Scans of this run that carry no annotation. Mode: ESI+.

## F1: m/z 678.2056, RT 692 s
117.0959:7 133.0904:5 410.2594:6 439.2822:6 519.3334:6 526.3411:6 555.8693:6 674.9509:6 675.4540:7 678.2023:100

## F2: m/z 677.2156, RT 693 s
117.0955:95 175.1396:59 496.3344:60 511.3319:74 519.3392:58 526.3428:63 583.3890:62 674.6926:76 675.4474:82 677.2131:100

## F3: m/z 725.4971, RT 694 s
175.1371:8 438.2913:11 447.2959:10 467.3126:11 496.3301:9 525.3534:9 706.1518:27 706.4863:23 706.8222:15 725.4984:100

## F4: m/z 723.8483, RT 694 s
438.2909:22 447.2953:21 496.3335:20 505.3336:21 706.1534:35 706.4857:27 720.8259:85 721.1613:100 721.4951:73 721.8286:35

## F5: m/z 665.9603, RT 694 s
117.0963:87 158.9674:61 226.9540:100 438.2932:72 533.3481:64 663.4462:98 663.6904:61 663.9431:81 664.4419:68 665.9560:75

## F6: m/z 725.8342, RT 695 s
409.2695:9 438.2887:8 447.2950:8 467.3119:10 496.3306:7 505.3361:7 706.1508:11 706.4880:13 706.8212:7 725.8331:100

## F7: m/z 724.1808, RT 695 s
117.0966:52 438.2889:56 447.2939:53 467.3106:59 679.4595:65 706.1517:62 706.4839:54 720.8275:74 721.1608:100 721.4958:71

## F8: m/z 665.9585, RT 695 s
117.0962:66 133.0903:45 226.9558:73 447.2915:49 475.3113:53 562.3708:59 663.4459:47 663.6907:49 663.9515:49 665.9584:100

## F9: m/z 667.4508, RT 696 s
99.0854:7 117.0959:10 226.9547:8 405.2500:7 409.2654:7 417.2689:9 438.2926:8 467.3150:7 475.3098:8 667.4465:100

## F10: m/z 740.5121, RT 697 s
117.0961:4 431.2822:5 438.2908:5 460.3056:5 467.3116:4 489.3231:4 518.3468:4 723.4905:4 737.5037:5 740.5115:100

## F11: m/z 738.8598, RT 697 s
117.0971:92 409.2739:83 431.2838:100 438.2924:89 447.2947:85 460.3036:93 467.3124:86 489.3262:94 496.3336:84 621.4208:93

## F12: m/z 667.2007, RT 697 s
117.0961:5 226.9558:5 388.2457:4 417.2704:6 438.2901:5 446.2900:5 496.3347:6 525.3508:5 562.3686:5 667.1995:100

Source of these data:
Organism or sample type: Mus musculus
Acquired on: impact
Sample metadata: extract: 50% methanol; material: feces; treatment: Trypanosoma cruzi infection (CL+Luc); health: Chagas disease (infected); method: LC-MS C18 positive ESI, maXis Impact; latitude and longitude as deposited: 32.84 N, 117.26 W; time: day 7 post-infection; infection phase: post
